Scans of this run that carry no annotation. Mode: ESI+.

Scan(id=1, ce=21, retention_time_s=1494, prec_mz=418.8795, mz=np.array([140.134, 144.882, 163.209, 205.984, 295.076, 305.949, 357.975]), intensity=np.array([100, 97, 92, 95, 87, 91, 99]))

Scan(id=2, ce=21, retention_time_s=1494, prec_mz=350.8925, mz=np.array([54.573, 59.511, 104.822, 105.886, 109.620, 112.570, 145.394, 193.648, 213.700, 340.148]), intensity=np.array([100, 85, 86, 88, 100, 90, 95, 87, 100, 85]))

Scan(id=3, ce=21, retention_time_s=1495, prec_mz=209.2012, mz=np.array([49.912, 86.934, 209.201]), intensity=np.array([2, 2, 100]))

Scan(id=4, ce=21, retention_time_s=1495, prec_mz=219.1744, mz=np.array([194.105, 219.174]), intensity=np.array([6, 100]))

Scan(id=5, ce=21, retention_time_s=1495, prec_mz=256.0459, mz=np.array([59.933, 135.894, 140.954, 174.106, 194.009, 203.085, 228.229, 256.046]), intensity=np.array([8, 8, 7, 8, 61, 74, 10, 100]))

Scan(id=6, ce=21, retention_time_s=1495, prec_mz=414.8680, mz=np.array([58.066, 119.086, 136.915]), intensity=np.array([63, 100, 51]))

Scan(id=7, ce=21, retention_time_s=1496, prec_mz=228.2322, mz=np.array([56.935, 66.062, 70.889, 150.865, 191.008, 203.225, 228.232]), intensity=np.array([6, 6, 6, 7, 7, 8, 100]))

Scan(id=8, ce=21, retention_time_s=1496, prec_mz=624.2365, mz=np.array([95.929, 97.026, 168.817, 221.084, 275.130, 279.811, 295.104, 441.852, 489.994, 624.234]), intensity=np.array([33, 38, 38, 54, 34, 34, 52, 33, 37, 100]))

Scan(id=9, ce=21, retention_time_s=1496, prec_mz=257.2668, mz=np.array([69.917, 79.065, 208.244, 257.267]), intensity=np.array([9, 8, 8, 100]))

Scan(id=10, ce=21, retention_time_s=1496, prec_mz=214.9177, mz=np.array([55.954, 60.936, 144.083, 145.144, 154.159, 158.027, 168.993, 193.039, 203.085, 214.918]), intensity=np.array([18, 19, 20, 22, 38, 27, 18, 19, 100, 26]))

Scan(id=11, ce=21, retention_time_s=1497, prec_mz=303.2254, mz=np.array([54.482, 75.362, 78.080, 91.538, 101.956, 102.128, 115.501, 152.686, 167.520]), intensity=np.array([62, 65, 61, 59, 61, 100, 66, 68, 67]))

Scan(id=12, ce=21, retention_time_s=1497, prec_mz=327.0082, mz=np.array([56.822, 67.177, 74.191, 112.117]), intensity=np.array([96, 93, 100, 96]))

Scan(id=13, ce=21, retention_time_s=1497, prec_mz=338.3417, mz=np.array([84.102, 129.953, 203.085, 325.829, 338.342]), intensity=np.array([14, 15, 88, 13, 100]))

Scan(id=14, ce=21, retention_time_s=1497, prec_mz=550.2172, mz=np.array([62.958, 104.095, 219.781, 220.874, 401.295]), intensity=np.array([97, 92, 89, 93, 100]))

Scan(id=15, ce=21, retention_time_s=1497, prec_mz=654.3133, mz=np.array([77.956, 133.975, 203.086, 379.227, 651.339]), intensity=np.array([19, 23, 100, 24, 21]))

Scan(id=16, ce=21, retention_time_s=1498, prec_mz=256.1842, mz=np.array([71.074, 142.045, 194.010, 201.842, 203.085, 256.184]), intensity=np.array([2, 2, 11, 2, 10, 100]))

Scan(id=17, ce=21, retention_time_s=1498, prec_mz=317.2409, mz=np.array([72.927, 102.128, 144.983, 166.850, 169.987, 225.222]), intensity=np.array([35, 100, 42, 34, 32, 33]))

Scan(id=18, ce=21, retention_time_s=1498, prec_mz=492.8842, mz=np.array([55.022, 102.128, 158.964, 203.085, 291.142, 387.653, 492.882]), intensity=np.array([19, 100, 71, 91, 18, 20, 30]))

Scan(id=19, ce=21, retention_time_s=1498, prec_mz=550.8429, mz=np.array([196.218, 203.086, 456.488, 516.757, 541.296]), intensity=np.array([18, 100, 22, 21, 25]))

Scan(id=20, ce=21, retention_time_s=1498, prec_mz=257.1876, mz=np.array([51.051, 92.082, 101.077, 101.088, 124.977, 257.188]), intensity=np.array([10, 9, 10, 11, 10, 100]))

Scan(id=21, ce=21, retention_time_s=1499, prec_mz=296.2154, mz=np.array([66.037, 90.977, 103.036, 125.107, 175.199, 207.186, 296.216]), intensity=np.array([7, 18, 7, 23, 6, 47, 100]))

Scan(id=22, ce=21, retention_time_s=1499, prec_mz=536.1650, mz=np.array([89.111, 135.031, 138.136, 299.062, 415.035, 422.354, 536.166]), intensity=np.array([30, 37, 36, 71, 49, 32, 100]))

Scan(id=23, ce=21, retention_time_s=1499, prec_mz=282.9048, mz=np.array([90.936, 138.003, 240.925]), intensity=np.array([93, 100, 89]))

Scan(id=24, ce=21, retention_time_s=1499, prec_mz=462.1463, mz=np.array([72.977, 77.995, 132.158, 216.021, 324.844, 425.903, 447.217]), intensity=np.array([81, 76, 88, 84, 90, 80, 100]))

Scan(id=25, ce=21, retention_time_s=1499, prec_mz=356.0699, mz=np.array([73.047, 90.977, 91.112, 135.975, 158.964, 220.935, 243.236, 247.949, 286.012, 356.071]), intensity=np.array([27, 40, 26, 24, 52, 27, 25, 24, 26, 100]))

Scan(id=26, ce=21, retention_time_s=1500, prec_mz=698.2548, mz=np.array([110.896, 202.090, 221.084, 225.044, 239.095, 269.088, 295.103, 518.374, 577.731, 698.252]), intensity=np.array([21, 38, 68, 32, 46, 20, 40, 23, 20, 100]))

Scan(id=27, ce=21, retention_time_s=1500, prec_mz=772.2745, mz=np.array([86.213, 118.749, 142.334, 177.249, 207.317, 290.320, 772.272]), intensity=np.array([68, 66, 63, 67, 78, 68, 100]))

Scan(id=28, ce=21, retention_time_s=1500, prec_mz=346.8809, mz=np.array([80.948, 127.877, 214.004, 346.882]), intensity=np.array([100, 38, 44, 51]))

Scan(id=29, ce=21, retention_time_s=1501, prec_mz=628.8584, mz=np.array([84.105, 108.921, 145.846, 153.816, 181.939, 559.373, 598.175]), intensity=np.array([81, 79, 86, 80, 86, 100, 86]))

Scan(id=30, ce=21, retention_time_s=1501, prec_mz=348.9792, mz=np.array([54.994, 57.982, 59.057, 103.910, 124.885, 141.024, 169.833, 194.103, 276.204]), intensity=np.array([80, 89, 72, 93, 84, 88, 100, 88, 71]))

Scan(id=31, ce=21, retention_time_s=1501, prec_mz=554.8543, mz=np.array([59.063, 80.897, 148.976, 174.058, 184.813, 203.085, 514.977, 554.857]), intensity=np.array([20, 22, 21, 24, 23, 100, 25, 25]))

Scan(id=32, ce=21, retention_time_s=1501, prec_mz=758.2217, mz=np.array([221.084, 239.095, 281.052, 299.062, 355.069, 359.028, 415.038, 429.088, 503.108, 758.221]), intensity=np.array([6, 7, 9, 33, 11, 16, 11, 15, 15, 100]))

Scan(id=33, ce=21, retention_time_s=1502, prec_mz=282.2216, mz=np.array([72.984, 77.045, 90.977, 116.063, 159.852, 203.085, 209.765, 240.980, 282.222]), intensity=np.array([14, 19, 17, 17, 14, 100, 16, 19, 79]))

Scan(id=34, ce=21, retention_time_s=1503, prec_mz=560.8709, mz=np.array([76.021, 158.964, 258.120, 424.898, 521.194]), intensity=np.array([41, 91, 42, 100, 47]))

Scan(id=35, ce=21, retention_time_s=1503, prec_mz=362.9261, mz=np.array([90.977, 120.832, 149.118, 158.964, 190.841, 223.013, 226.952, 334.303, 359.152, 362.926]), intensity=np.array([58, 33, 38, 100, 36, 36, 37, 36, 36, 48]))

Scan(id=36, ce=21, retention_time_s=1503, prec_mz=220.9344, mz=np.array([90.977, 206.053, 220.934]), intensity=np.array([100, 20, 31]))

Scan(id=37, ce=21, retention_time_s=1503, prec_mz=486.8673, mz=np.array([76.085, 87.050, 102.097, 187.993, 339.806, 350.894, 361.200]), intensity=np.array([91, 66, 73, 71, 71, 100, 68]))

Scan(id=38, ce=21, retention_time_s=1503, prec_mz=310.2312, mz=np.array([81.094, 104.868, 122.943, 125.107, 203.086, 207.186, 310.232]), intensity=np.array([16, 16, 18, 21, 100, 44, 86]))

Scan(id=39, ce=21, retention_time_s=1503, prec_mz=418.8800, mz=np.array([186.897, 190.076, 203.086, 295.164]), intensity=np.array([19, 22, 100, 17]))

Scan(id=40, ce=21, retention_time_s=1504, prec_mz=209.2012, mz=np.array([209.096, 209.117, 209.133, 209.154, 209.165, 209.201]), intensity=np.array([2, 5, 8, 11, 3, 100]))

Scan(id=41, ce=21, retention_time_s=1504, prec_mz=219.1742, mz=np.array([52.827, 53.138, 56.289, 68.745, 74.420, 103.250, 131.388, 140.843, 219.174]), intensity=np.array([5, 5, 4, 5, 5, 5, 4, 5, 100]))

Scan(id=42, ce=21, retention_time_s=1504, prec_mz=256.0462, mz=np.array([88.866, 91.029, 157.842, 169.221, 175.927, 194.009, 202.078, 203.085, 253.083, 256.046]), intensity=np.array([10, 9, 9, 9, 9, 84, 41, 8, 9, 100]))

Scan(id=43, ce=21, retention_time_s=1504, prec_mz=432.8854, mz=np.array([97.965, 98.984, 116.880, 202.078, 203.083, 274.263, 432.884]), intensity=np.array([18, 32, 19, 100, 22, 22, 28]))

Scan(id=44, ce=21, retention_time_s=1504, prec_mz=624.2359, mz=np.array([123.145, 151.024, 202.078, 203.085, 221.085, 225.043, 239.095, 295.103, 375.258, 624.238]), intensity=np.array([15, 15, 100, 17, 18, 19, 27, 15, 16, 58]))

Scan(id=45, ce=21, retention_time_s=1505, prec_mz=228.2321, mz=np.array([51.193, 54.187, 102.165, 102.197, 136.515, 178.381, 202.077, 207.418, 228.232]), intensity=np.array([5, 5, 5, 6, 5, 6, 26, 5, 100]))

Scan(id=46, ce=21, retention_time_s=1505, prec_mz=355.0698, mz=np.array([73.047, 90.912, 91.057, 152.060, 159.039, 202.077, 203.085, 285.009, 337.202, 355.069]), intensity=np.array([13, 9, 10, 10, 8, 48, 15, 16, 8, 100]))

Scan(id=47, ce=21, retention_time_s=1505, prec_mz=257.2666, mz=np.array([108.991, 178.129, 202.078, 213.048, 257.266]), intensity=np.array([7, 7, 49, 7, 100]))

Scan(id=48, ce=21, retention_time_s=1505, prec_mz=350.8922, mz=np.array([98.080, 202.078, 203.083, 350.892]), intensity=np.array([17, 100, 22, 18]))

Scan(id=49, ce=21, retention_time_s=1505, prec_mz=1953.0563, mz=np.array([191.428, 197.987, 202.077, 217.396, 321.660, 328.362, 384.708, 442.974, 1351.094, 1673.598]), intensity=np.array([16, 18, 100, 17, 17, 18, 18, 17, 18, 20]))

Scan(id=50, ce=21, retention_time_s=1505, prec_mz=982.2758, mz=np.array([184.007, 202.078, 203.082, 440.210, 505.883, 541.110, 544.197, 617.363, 875.020, 982.279]), intensity=np.array([17, 100, 26, 16, 16, 20, 18, 19, 18, 40]))

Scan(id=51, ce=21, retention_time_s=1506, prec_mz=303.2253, mz=np.array([65.896, 80.968, 102.128, 117.866, 202.078, 227.179, 232.857]), intensity=np.array([17, 17, 23, 18, 100, 18, 20]))

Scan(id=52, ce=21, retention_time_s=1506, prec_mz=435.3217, mz=np.array([80.915, 129.867, 135.923, 188.163, 202.078, 260.905]), intensity=np.array([17, 15, 16, 16, 100, 14]))

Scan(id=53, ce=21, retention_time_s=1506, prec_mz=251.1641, mz=np.array([61.998, 83.972, 150.132, 202.078, 203.086, 223.075, 251.164]), intensity=np.array([14, 15, 14, 100, 22, 23, 71]))

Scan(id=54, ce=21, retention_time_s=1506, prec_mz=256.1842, mz=np.array([104.065, 180.207, 194.009, 230.264, 256.184]), intensity=np.array([2, 2, 14, 2, 100]))

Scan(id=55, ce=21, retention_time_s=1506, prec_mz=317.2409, mz=np.array([102.128, 110.090, 123.894, 167.122, 191.877, 203.085, 228.857, 280.095]), intensity=np.array([45, 12, 13, 13, 14, 100, 12, 11]))

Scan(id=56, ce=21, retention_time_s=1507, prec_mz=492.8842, mz=np.array([102.128, 154.120, 158.964, 240.995, 356.913, 382.054, 492.886]), intensity=np.array([100, 16, 60, 13, 17, 15, 26]))

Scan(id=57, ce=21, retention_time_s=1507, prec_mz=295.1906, mz=np.array([59.954, 90.977, 138.933, 140.001, 158.964, 230.946, 235.975, 295.191]), intensity=np.array([24, 100, 28, 27, 55, 25, 26, 52]))

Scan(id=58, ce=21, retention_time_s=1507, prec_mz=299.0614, mz=np.array([66.003, 100.946, 157.022, 214.876, 268.022]), intensity=np.array([86, 91, 100, 86, 95]))

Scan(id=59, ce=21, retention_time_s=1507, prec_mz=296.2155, mz=np.array([88.946, 90.977, 123.902, 125.107, 136.832, 154.889, 172.877, 207.186, 289.295, 296.215]), intensity=np.array([7, 18, 6, 27, 7, 9, 7, 50, 7, 100]))

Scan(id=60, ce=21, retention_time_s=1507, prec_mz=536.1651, mz=np.array([155.808, 189.865, 299.061, 338.092, 427.081, 453.445, 536.164]), intensity=np.array([41, 40, 87, 35, 35, 39, 100]))

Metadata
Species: Homo sapiens; human cytomegalovirus
Instrument: Thermo Orbitrap Exploris 240
Sample: treatment: HCMV infection with vehicle (water); time: 72 hours post infection; strain: primary human foreskin fibroblasts (HFF); material: cultured primary fibroblast cells; method: positive mode, reversed phase C18; chromatography: Reversed phase; Phenomenex Kinetex C18 (100 x 2.1mm,2.6um)
Study: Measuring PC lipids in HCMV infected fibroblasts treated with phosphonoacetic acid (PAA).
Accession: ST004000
